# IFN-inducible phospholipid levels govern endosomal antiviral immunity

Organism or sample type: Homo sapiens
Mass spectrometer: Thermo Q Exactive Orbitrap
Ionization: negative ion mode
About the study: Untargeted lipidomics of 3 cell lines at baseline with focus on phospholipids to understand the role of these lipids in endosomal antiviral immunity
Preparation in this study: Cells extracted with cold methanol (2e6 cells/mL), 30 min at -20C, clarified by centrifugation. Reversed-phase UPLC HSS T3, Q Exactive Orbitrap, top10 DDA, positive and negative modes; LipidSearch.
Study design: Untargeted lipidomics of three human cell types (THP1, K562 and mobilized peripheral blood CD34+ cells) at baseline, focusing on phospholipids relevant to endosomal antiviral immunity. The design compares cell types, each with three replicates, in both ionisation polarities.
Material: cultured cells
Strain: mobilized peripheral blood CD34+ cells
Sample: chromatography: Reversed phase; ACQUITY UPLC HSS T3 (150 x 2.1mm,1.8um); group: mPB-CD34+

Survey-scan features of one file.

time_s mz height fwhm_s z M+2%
290 178.859 3.0e4 6 - -
290 245.896 2.7e4 5 - -
290 258.902 2.6e4 5 - -
290 523.114 2.5e4 4 - -
290 150.067 2.5e4 14 - -
290 176.859 2.2e4 6 - -
290 442.109 2.2e4 5 - -
290 524.113 2.1e4 5 1 -
290 160.892 2.0e4 17 - -
290 441.111 2.0e4 5 - -
290 216.880 1.9e4 5 - -
290 212.850 1.8e4 8 - -
290 325.104 1.8e4 5 - -
290 182.861 1.7e4 7 - -
290 179.860 1.7e4 7 - -
290 385.108 1.7e4 5 - -
290 179.857 1.7e4 5 - -
290 237.917 1.7e4 11 - -
290 429.155 1.6e4 5 - -
290 210.849 1.6e4 5 - -
290 206.851 1.5e4 7 - -
290 201.859 1.5e4 5 - -
290 209.850 1.4e4 7 - -
290 183.103 1.4e4 29 - -
290 170.833 1.4e4 5 - -
290 198.905 1.4e4 5 - -
290 182.857 1.3e4 6 - -
290 217.854 1.3e4 6 - -
290 585.292 1.3e4 5 - -
290 197.155 1.3e4 150 - -
290 464.128 1.2e4 5 - -
290 150.889 1.2e4 7 - -
290 267.197 1.2e4 16 - -
290 183.139 1.1e4 279 - -
290 240.909 1.1e4 6 - -
290 239.913 1.1e4 7 - -
290 180.856 1.1e4 6 - -
290 169.123 1.0e4 17 - -
290 391.022 1.0e4 7 - -
290 510.097 1.0e4 4 - -
290 310.240 9.8e3 37 - -
290 208.849 9.6e3 10 - -
290 377.163 9.2e3 5 - -
290 293.250 8.9e3 6 - -
290 211.850 8.9e3 5 - -
290 198.864 8.9e3 6 - -
290 209.823 8.8e3 6 - -
290 255.088 8.5e3 5 - -
290 199.851 8.4e3 6 - -
290 202.983 8.3e3 9 - -
290 235.134 7.9e3 8 - -
290 198.114 7.9e3 11 - -
290 172.830 7.4e3 7 - -
290 384.968 7.4e3 90 - -
290 195.103 7.4e3 10 - -
290 214.852 7.3e3 7 - -
290 167.071 6.6e3 10 - -
290 371.164 6.6e3 7 - -
290 222.879 6.2e3 8 - -
290 209.155 6.0e3 13 - -
290 158.090 5.9e3 59 - -
290 168.836 5.5e3 7 - -
290 225.114 5.4e3 10 - -
290 163.040 5.4e3 22 - -
290 187.889 5.2e3 13 - -
290 193.927 5.2e3 8 - -
290 192.103 4.9e3 92 - -
292 270.217 1.2e4 150 - -
292 183.012 1.0e4 14 - -
292 246.824 8.3e3 7 - -
292 204.941 6.8e3 22 - -
292 397.080 6.5e3 17 - -
292 179.716 5.7e3 25 - -
292 181.857 5.4e3 20 - -
292 205.160 4.9e3 74 - -
292 383.136 4.5e3 27 - -
292 154.098 4.5e3 18 - -
292 166.993 4.5e3 28 - -
292 280.237 4.4e3 56 - -
292 228.169 4.4e3 52 - -
292 221.964 4.2e3 99 - -
292 309.281 3.8e3 18 - -
292 270.111 3.8e3 128 - -
293 153.055 3.7e3 48 - -
294 207.114 4.0e3 22 - -
294 289.088 5.2e3 36 - -
294 295.265 4.7e3 68 - -
295 243.197 9.0e3 12 - -
295 281.213 6.7e3 17 - -
295 209.130 4.8e3 38 - -
295 221.082 4.0e3 7 - -
296 399.981 5.3e3 21 - -
296 421.933 3.8e3 2 - -
296 150.067 1.9e4 5 - -
296 351.219 4.0e3 15 - -
297 171.027 6.7e3 19 - -
297 461.154 5.3e3 9 - -
297 186.122 3.9e3 9 - -
297 847.629 3.8e3 4 - -
297 307.079 6.5e3 30 - -
